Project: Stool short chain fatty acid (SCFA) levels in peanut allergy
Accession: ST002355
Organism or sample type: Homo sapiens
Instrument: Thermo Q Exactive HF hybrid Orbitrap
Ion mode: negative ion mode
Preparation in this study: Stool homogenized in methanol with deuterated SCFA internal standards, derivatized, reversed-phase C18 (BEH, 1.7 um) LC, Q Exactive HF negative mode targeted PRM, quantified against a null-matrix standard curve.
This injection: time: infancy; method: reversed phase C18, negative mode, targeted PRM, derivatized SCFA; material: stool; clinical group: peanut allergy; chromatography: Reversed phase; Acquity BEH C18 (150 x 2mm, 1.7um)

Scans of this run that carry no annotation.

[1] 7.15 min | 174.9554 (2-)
s (50-100%): 146.960
m (15-50%): 118.965
w (0-15%): 174.955

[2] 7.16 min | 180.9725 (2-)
s (50-100%): 112.984; 136.983
m (15-50%): 92.993; 180.973

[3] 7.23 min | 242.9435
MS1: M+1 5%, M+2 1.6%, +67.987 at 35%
s (50-100%): 146.960; 174.955
w (0-15%): 118.965

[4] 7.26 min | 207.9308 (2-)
s (50-100%): 87.924; 103.919
m (15-50%): 104.927; 137.035; 152.045; 165.066; 179.935
w (0-15%): 87.149; 88.932; 104.422; 105.935; 110.586; 123.945; 171.362

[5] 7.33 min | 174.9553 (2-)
s (50-100%): 146.960
m (15-50%): 118.965
w (0-15%): 174.955

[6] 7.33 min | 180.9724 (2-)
s (50-100%): 112.984; 136.983
m (15-50%): 92.993; 180.973

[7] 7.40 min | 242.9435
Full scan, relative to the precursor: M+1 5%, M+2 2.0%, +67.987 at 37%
s (50-100%): 146.960; 174.955

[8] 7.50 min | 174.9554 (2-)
s (50-100%): 146.960
m (15-50%): 118.965
w (0-15%): 174.955

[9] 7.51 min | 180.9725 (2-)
s (50-100%): 112.984; 136.983
m (15-50%): 92.993; 180.973

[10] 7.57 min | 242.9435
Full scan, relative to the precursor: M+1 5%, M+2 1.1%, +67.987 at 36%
s (50-100%): 146.960; 174.955

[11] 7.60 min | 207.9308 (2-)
s (50-100%): 87.924; 103.919
m (15-50%): 179.936
w (0-15%): 80.038; 88.932; 104.927; 105.935; 123.946; 136.028; 137.035; 152.045; 163.985; 164.046; 165.066

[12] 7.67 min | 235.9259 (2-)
s (50-100%): 87.924; 103.919
m (15-50%): 102.947; 146.938
w (0-15%): 88.932; 90.947; 101.940; 104.927; 105.935; 106.942; 123.945; 145.929; 164.930; 190.927

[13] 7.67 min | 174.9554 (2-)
s (50-100%): 146.960
m (15-50%): 118.965
w (0-15%): 174.955

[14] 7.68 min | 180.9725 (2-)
s (50-100%): 112.984; 136.983
m (15-50%): 92.993; 180.973

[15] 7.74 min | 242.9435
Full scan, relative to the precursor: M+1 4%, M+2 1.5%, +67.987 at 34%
s (50-100%): 146.960; 174.955
w (0-15%): 118.965

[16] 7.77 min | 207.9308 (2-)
s (50-100%): 87.924; 103.919
m (15-50%): 179.935
w (0-15%): 66.287; 88.932; 104.927; 105.934; 106.943; 123.945; 137.035; 153.811; 164.583; 165.066; 166.060

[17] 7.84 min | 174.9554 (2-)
s (50-100%): 146.960
m (15-50%): 118.965
w (0-15%): 174.955

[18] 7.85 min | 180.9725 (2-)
s (50-100%): 112.985; 136.983
m (15-50%): 92.993; 180.973

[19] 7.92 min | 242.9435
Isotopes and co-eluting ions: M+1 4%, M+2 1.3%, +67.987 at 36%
s (50-100%): 146.960; 174.955
w (0-15%): 118.965

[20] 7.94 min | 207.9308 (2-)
s (50-100%): 87.924; 103.919
m (15-50%): 179.935
w (0-15%): 104.927; 105.934; 123.945; 137.034; 148.902; 164.829; 165.065; 182.707; 187.079

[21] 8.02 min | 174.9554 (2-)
s (50-100%): 146.960
m (15-50%): 118.965
w (0-15%): 174.955

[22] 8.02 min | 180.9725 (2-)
s (50-100%): 112.984; 136.983
m (15-50%): 92.993; 180.973

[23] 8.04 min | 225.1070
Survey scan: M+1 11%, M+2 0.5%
s (50-100%): 137.035; 225.107
m (15-50%): 182.101
w (0-15%): 152.045

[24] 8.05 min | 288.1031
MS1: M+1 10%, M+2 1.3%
s (50-100%): 61.987

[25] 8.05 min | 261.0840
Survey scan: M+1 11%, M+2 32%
s (50-100%): 225.107
m (15-50%): 137.035
w (0-15%): 182.100

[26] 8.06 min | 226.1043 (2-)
s (50-100%): 137.035; 138.038
m (15-50%): 183.104
w (0-15%): 108.040; 152.045; 153.049; 153.061; 182.101; 208.099

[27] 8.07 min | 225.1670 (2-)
s (50-100%): 137.035
m (15-50%): 182.101
w (0-15%): 107.037; 152.045

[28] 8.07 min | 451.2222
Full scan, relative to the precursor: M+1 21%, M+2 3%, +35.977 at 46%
s (50-100%): 225.107
m (15-50%): 137.035
w (0-15%): 50.950; 60.058; 69.015; 120.058; 196.010; 217.045; 220.866

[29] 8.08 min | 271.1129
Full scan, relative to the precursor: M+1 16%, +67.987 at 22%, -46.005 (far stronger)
s (50-100%): 225.107
m (15-50%): 137.034
w (0-15%): 225.201

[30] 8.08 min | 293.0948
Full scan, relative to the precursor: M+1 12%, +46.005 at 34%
s (50-100%): 225.107
m (15-50%): 137.035
w (0-15%): 182.101

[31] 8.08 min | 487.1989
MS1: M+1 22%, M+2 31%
s (50-100%): 225.107
m (15-50%): 74.048; 127.037; 289.912

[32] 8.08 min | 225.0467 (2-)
s (50-100%): 137.035
m (15-50%): 182.101
w (0-15%): 152.045; 207.097

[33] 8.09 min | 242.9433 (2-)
s (50-100%): 146.960; 174.955
w (0-15%): 118.965

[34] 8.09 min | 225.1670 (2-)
s (50-100%): 137.035
m (15-50%): 182.101
w (0-15%): 107.037; 152.045; 207.096

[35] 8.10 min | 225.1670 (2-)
s (50-100%): 137.035
m (15-50%): 182.101
w (0-15%): 107.037; 152.045

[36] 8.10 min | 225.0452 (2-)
s (50-100%): 137.035
m (15-50%): 182.101
w (0-15%): 107.037; 152.045

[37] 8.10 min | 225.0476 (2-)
s (50-100%): 137.035
m (15-50%): 182.101
w (0-15%): 152.045

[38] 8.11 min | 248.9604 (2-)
s (50-100%): 112.985
w (0-15%): 180.922

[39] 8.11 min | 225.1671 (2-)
s (50-100%): 137.035
m (15-50%): 182.101
w (0-15%): 152.045

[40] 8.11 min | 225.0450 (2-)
s (50-100%): 137.035
m (15-50%): 182.101
w (0-15%): 152.046

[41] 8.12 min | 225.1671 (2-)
s (50-100%): 137.035
m (15-50%): 182.101
w (0-15%): 152.045

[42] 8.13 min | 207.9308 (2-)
s (50-100%): 87.924; 103.919
m (15-50%): 137.034; 179.935
w (0-15%): 55.038; 88.932; 90.000; 104.927; 105.934; 106.942; 123.945; 163.984; 165.066; 214.567

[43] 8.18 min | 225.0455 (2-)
s (50-100%): 137.035
m (15-50%): 152.045; 182.101
w (0-15%): 122.024; 152.057; 207.096

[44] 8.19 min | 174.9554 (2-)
s (50-100%): 146.960
m (15-50%): 118.965
w (0-15%): 174.955

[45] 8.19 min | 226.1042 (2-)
s (50-100%): 137.035; 138.038; 153.049; 183.104
m (15-50%): 152.045
w (0-15%): 108.040; 123.027; 151.022; 152.057; 182.100; 208.099

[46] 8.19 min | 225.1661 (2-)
s (50-100%): 137.035; 152.045
m (15-50%): 182.101
w (0-15%): 106.028; 107.036; 122.024; 152.057; 207.096

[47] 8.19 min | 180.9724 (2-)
s (50-100%): 112.984; 136.983
m (15-50%): 92.993; 180.973

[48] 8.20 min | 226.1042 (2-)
s (50-100%): 137.035; 138.038; 153.049; 183.104
m (15-50%): 152.045
w (0-15%): 122.024; 123.027; 153.061; 179.029; 182.101; 208.099

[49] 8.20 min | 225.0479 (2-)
s (50-100%): 137.035; 152.045
m (15-50%): 182.101
w (0-15%): 107.037; 122.023; 152.057; 207.097

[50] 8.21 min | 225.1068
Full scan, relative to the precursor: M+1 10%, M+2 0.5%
s (50-100%): 225.107
m (15-50%): 137.035; 152.045; 182.101
w (0-15%): 122.023; 207.096

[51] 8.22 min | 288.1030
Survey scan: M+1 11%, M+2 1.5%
s (50-100%): 61.987

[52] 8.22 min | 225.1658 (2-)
s (50-100%): 137.035
m (15-50%): 152.045; 182.101
w (0-15%): 106.029; 107.037; 122.023; 207.096

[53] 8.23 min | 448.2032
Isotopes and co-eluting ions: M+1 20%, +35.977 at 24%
s (50-100%): 222.088; 225.107
m (15-50%): 216.976; 308.888; 336.326

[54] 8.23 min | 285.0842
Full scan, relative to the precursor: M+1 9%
s (50-100%): 61.987
w (0-15%): 221.081

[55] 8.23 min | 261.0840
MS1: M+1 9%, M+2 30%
s (50-100%): 225.107
w (0-15%): 137.035; 152.045; 182.101

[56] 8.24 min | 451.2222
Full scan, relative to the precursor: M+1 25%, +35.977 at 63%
s (50-100%): 225.107
m (15-50%): 52.618; 60.189; 76.183; 81.456; 110.278; 129.049

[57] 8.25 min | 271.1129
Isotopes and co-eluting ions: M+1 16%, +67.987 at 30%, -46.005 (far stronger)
s (50-100%): 225.106
m (15-50%): 102.057; 109.880; 220.069

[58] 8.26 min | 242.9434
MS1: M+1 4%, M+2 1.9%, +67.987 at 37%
s (50-100%): 146.960; 174.955

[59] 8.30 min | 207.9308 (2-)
s (50-100%): 87.924; 103.919
m (15-50%): 179.935
w (0-15%): 62.480; 88.932; 104.927; 105.934; 106.943; 118.942; 123.945; 129.062; 137.034; 165.066; 190.331

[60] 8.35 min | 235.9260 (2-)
s (50-100%): 87.924; 103.919
m (15-50%): 102.948; 146.938; 164.930
w (0-15%): 88.932; 90.948; 101.940; 104.927; 105.935; 106.943; 123.945; 145.930; 190.928

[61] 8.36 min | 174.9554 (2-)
s (50-100%): 146.960
m (15-50%): 118.965
w (0-15%): 174.955

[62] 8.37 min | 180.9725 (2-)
s (50-100%): 112.984; 136.983
m (15-50%): 92.993; 180.973

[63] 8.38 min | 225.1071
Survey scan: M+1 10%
s (50-100%): 225.107
m (15-50%): 137.035
w (0-15%): 107.036; 152.045; 152.057; 182.101; 207.097

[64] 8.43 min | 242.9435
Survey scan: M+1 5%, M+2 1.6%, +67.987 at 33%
s (50-100%): 146.960; 174.955
w (0-15%): 118.965

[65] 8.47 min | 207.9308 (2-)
s (50-100%): 87.924; 103.919
m (15-50%): 104.926; 179.935
w (0-15%): 51.521; 53.643; 73.069; 88.932; 105.934; 114.381; 143.513; 152.046; 165.066; 209.451

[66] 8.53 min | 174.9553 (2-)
s (50-100%): 146.960
m (15-50%): 118.965
w (0-15%): 174.955

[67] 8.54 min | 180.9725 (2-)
s (50-100%): 112.985; 136.983
m (15-50%): 92.993; 180.973

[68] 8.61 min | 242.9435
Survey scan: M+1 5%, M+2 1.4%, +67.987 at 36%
s (50-100%): 146.960; 174.955
w (0-15%): 118.965

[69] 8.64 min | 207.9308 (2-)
s (50-100%): 87.924; 103.919
m (15-50%): 179.935
w (0-15%): 104.927; 105.935; 118.942; 123.945; 137.033; 165.065

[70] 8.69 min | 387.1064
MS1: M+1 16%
s (50-100%): 234.052; 387.106
w (0-15%): 98.023; 137.034; 152.045; 191.045

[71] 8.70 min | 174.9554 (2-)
s (50-100%): 146.960
m (15-50%): 118.965
w (0-15%): 174.955

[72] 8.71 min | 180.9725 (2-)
s (50-100%): 112.984; 136.983
m (15-50%): 92.993; 180.973

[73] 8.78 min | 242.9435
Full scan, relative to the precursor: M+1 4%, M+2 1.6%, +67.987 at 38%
s (50-100%): 146.960; 174.955
w (0-15%): 118.965

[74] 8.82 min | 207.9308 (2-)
s (50-100%): 87.924; 103.919
m (15-50%): 179.935
w (0-15%): 82.036; 97.724; 104.927; 105.935; 123.945; 137.034; 150.181; 163.985; 165.066; 166.060; 223.966

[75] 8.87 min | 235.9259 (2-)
s (50-100%): 87.924; 103.919
m (15-50%): 88.932; 102.948; 146.938
w (0-15%): 90.948; 101.939; 104.927; 105.934; 106.942; 123.945; 145.930; 164.930; 190.928

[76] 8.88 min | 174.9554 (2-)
s (50-100%): 146.960
m (15-50%): 118.965
w (0-15%): 174.955

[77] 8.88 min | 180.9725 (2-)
s (50-100%): 112.985; 136.983
m (15-50%): 92.993; 180.973

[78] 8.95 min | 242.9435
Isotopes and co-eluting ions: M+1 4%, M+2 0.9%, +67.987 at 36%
s (50-100%): 146.960; 174.955

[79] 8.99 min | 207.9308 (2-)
s (50-100%): 87.924; 103.919
m (15-50%): 179.935
w (0-15%): 65.388; 104.927; 105.935; 106.943; 118.943; 123.945; 184.374; 187.994

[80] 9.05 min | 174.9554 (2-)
s (50-100%): 146.960
m (15-50%): 118.965
w (0-15%): 174.955

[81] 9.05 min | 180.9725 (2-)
s (50-100%): 112.985; 136.983
m (15-50%): 92.993; 180.973

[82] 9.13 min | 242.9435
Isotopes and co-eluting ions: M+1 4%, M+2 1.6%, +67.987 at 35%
s (50-100%): 146.960; 174.955
w (0-15%): 118.965

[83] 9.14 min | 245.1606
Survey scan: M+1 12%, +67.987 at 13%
s (50-100%): 245.160
m (15-50%): 137.035
w (0-15%): 138.041; 153.052; 202.154

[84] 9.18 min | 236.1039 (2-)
s (50-100%): 137.035; 236.104
w (0-15%): 107.037; 152.046; 193.098

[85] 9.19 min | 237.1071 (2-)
s (50-100%): 237.107
m (15-50%): 137.035; 138.038
w (0-15%): 152.045; 153.049; 193.098; 194.101; 219.095

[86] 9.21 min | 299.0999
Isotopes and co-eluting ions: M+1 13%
s (50-100%): 61.987

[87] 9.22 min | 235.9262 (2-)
s (50-100%): 137.035
w (0-15%): 152.046; 193.098

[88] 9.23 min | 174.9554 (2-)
s (50-100%): 146.960
m (15-50%): 118.965
w (0-15%): 174.955

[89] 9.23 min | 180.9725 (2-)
s (50-100%): 112.985; 136.983
m (15-50%): 92.993; 180.973

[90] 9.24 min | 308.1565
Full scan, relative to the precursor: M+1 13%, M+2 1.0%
s (50-100%): 61.987

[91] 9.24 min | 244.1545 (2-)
s (50-100%): 244.154
m (15-50%): 137.035
w (0-15%): 107.036; 122.023; 138.041; 152.044; 153.052; 154.070; 178.025; 200.142; 201.148
